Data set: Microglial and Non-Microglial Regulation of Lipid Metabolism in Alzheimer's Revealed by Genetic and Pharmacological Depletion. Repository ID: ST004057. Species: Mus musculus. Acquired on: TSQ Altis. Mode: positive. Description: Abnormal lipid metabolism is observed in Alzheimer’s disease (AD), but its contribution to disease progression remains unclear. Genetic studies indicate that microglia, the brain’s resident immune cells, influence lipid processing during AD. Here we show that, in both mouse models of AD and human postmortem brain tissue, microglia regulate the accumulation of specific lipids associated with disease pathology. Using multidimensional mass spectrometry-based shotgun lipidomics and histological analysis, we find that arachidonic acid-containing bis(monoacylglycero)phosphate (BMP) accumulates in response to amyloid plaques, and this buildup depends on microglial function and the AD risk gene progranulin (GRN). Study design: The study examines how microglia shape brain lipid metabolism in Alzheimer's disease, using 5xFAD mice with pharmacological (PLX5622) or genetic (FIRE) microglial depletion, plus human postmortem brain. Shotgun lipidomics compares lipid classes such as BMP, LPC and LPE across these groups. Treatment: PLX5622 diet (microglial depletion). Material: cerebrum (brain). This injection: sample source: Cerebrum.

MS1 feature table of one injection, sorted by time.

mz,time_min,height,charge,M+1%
715.7,6.64,2.8e5,-,-
999.5,6.64,2.6e5,-,-
960.7,6.64,2.4e5,-,-
617.0,6.64,2.3e5,-,-
933.3,6.65,2.7e5,-,-
967.2,6.65,2.6e5,-,-
939.2,6.65,2.5e5,-,-
714.0,6.65,2.3e5,-,-
985.2,6.68,2.6e5,-,-
609.2,6.68,2.5e5,-,-
600.8,6.68,1.8e5,-,-
934.9,6.69,2.9e5,-,-
993.0,6.69,2.8e5,-,-
978.8,6.69,2.6e5,-,-
672.0,6.69,2.3e5,-,-
997.5,6.69,2.3e5,-,-
965.5,6.71,2.7e5,-,-
666.9,6.71,2.5e5,-,-
956.0,6.71,2.4e5,-,-
872.9,6.71,2.3e5,-,-
607.7,6.71,1.6e5,-,-
972.9,6.72,2.9e5,-,-
912.0,6.73,2.9e5,-,-
919.1,6.73,2.7e5,-,-
685.4,6.73,2.6e5,-,-
986.3,6.73,2.6e5,-,-
998.4,6.73,2.6e5,-,-
677.6,6.73,2.5e5,-,-
656.9,6.73,2.5e5,-,-
984.1,6.73,2.4e5,-,-
618.3,6.73,2.3e5,-,-
612.7,6.73,2.2e5,-,-
954.1,6.73,2.2e5,-,-
882.7,6.75,3.0e5,-,-
921.3,6.75,2.8e5,-,-
918.1,6.75,2.8e5,-,-
883.8,6.76,2.8e5,-,-
974.6,6.76,2.8e5,-,-
992.7,6.76,2.7e5,-,-
604.7,6.76,2.7e5,-,-
636.1,6.76,2.0e5,-,-
986.9,6.77,2.9e5,-,-
959.0,6.77,2.8e5,-,-
932.8,6.77,2.6e5,-,-
961.0,6.77,2.4e5,-,-
608.6,6.77,1.2e5,-,-
941.3,6.79,3.0e5,1,94
949.2,6.79,2.9e5,-,-
971.1,6.79,2.8e5,-,-
893.1,6.79,2.6e5,-,-
966.6,6.80,2.7e5,-,-
963.6,6.80,2.7e5,-,-
995.3,6.80,2.3e5,-,-
981.5,6.81,2.9e5,-,-
657.9,6.81,2.9e5,-,-
961.7,6.81,2.8e5,-,-
956.8,6.81,2.8e5,-,-
959.8,6.81,2.4e5,-,-
887.0,6.83,2.8e5,-,-
992.0,6.83,2.7e5,-,-
979.1,6.83,2.5e5,-,-
983.7,6.84,2.9e5,-,-
966.2,6.84,2.7e5,-,-
958.1,6.84,2.5e5,-,-
611.8,6.84,1.9e5,-,-
905.1,6.85,2.8e5,-,-
985.7,6.85,2.8e5,-,-
936.5,6.85,2.8e5,-,-
980.2,6.85,2.7e5,-,-
925.9,6.85,2.6e5,-,-
685.1,6.85,2.5e5,-,-
658.5,6.85,2.3e5,-,-
634.1,6.85,2.2e5,-,-
620.1,6.85,1.7e5,-,-
661.7,6.87,2.8e5,-,-
907.0,6.87,2.8e5,-,-
650.1,6.87,2.2e5,-,-
624.2,6.88,2.8e5,-,-
874.2,6.88,2.6e5,-,-
982.8,6.88,2.3e5,-,-
926.6,6.89,2.9e5,-,-
967.1,6.89,2.9e5,-,-
946.1,6.89,2.8e5,1,91
947.9,6.89,2.8e5,-,-
973.3,6.89,2.7e5,-,-
633.3,6.89,2.4e5,-,-
612.6,6.89,2.2e5,-,-
644.1,6.89,2.1e5,-,-
600.8,6.89,2.0e5,-,-
969.2,6.91,2.8e5,-,-
662.9,6.91,2.8e5,-,-
937.6,6.91,2.8e5,-,-
636.7,6.91,1.1e5,-,-
932.8,6.92,2.9e5,-,-
972.1,6.92,2.5e5,-,-
615.0,6.93,2.9e5,-,-
922.7,6.93,2.9e5,-,-
944.6,6.93,2.9e5,-,-
994.7,6.93,2.6e5,-,-
952.4,6.93,2.5e5,-,-
939.0,6.95,2.7e5,-,-
950.3,6.95,2.6e5,-,-
965.7,6.95,2.5e5,-,-
875.0,6.96,2.9e5,1,83
955.3,6.96,2.8e5,-,-
953.0,6.96,2.4e5,-,-
948.3,6.96,2.2e5,-,-
610.5,6.96,2.0e5,-,-
618.6,6.97,2.6e5,-,-
924.8,6.97,2.3e5,-,-
910.2,6.99,2.9e5,-,-
922.0,12.48,2.4e5,-,-
991.5,12.59,2.9e5,-,-
979.2,12.81,3.0e5,-,-
983.2,12.88,2.5e5,-,-
